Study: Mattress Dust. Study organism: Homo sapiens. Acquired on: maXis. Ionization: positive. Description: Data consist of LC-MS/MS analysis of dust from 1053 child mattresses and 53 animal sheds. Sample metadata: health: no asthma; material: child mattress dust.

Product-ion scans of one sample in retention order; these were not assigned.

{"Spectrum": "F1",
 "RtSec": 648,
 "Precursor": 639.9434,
 "masses": [124.0805, 131.0684, 133.0862, 144.0764, 155.0983, 166.0903, 177.1121, 333.1841, 421.2404],
 "heights": [38, 41, 100, 42, 41, 54, 63, 41, 35]}

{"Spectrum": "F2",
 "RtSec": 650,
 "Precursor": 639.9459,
 "masses": [133.0847, 144.0748, 166.0907, 177.1102, 178.1181, 188.1004, 221.1382, 333.1912, 377.2098],
 "heights": [100, 83, 28, 58, 33, 26, 36, 22, 25]}

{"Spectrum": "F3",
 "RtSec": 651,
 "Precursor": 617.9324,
 "masses": [133.0859, 144.0769, 155.0978, 166.0906, 177.1124, 178.1158, 188.1039, 210.1161, 221.1382, 265.1608, 283.2561, 333.1841, 377.2131, 419.2198, 421.2404, 457.3130, 615.4437],
 "heights": [69, 57, 31, 88, 100, 24, 60, 39, 66, 26, 25, 67, 43, 38, 34, 35, 58]}

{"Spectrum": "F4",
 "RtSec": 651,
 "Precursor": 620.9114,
 "masses": [133.0865, 144.0741, 177.1111, 210.1169, 333.1942, 377.2089, 421.2449, 620.9107],
 "heights": [6, 9, 10, 4, 4, 5, 4, 100]}

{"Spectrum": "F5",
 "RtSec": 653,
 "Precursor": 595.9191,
 "masses": [133.0860, 144.0764, 155.1015, 166.0903, 177.1137, 188.1030, 210.1154, 221.1361, 333.1862, 421.2390, 569.3026],
 "heights": [75, 100, 34, 82, 64, 42, 43, 58, 56, 72, 33]}

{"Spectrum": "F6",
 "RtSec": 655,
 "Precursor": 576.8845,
 "masses": [569.3130, 576.8837],
 "heights": [9, 100]}

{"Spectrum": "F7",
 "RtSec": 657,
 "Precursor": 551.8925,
 "masses": [124.0762, 133.0855, 144.0772, 166.0876, 177.1122, 188.1026, 221.1368, 333.1889, 375.2055, 377.2173],
 "heights": [44, 100, 75, 68, 99, 69, 46, 53, 41, 46]}

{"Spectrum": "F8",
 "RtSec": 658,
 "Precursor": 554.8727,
 "masses": [133.0858, 166.0899, 177.1113, 178.1165, 199.1723, 375.1955, 554.8728],
 "heights": [19, 10, 26, 10, 12, 11, 100]}

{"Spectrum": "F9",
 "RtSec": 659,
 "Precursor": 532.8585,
 "masses": [177.1128, 532.8580],
 "heights": [10, 100]}

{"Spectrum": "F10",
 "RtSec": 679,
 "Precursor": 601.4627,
 "masses": [601.4635],
 "heights": [100]}

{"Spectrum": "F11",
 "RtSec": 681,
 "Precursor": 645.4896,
 "masses": [645.4900],
 "heights": [100]}
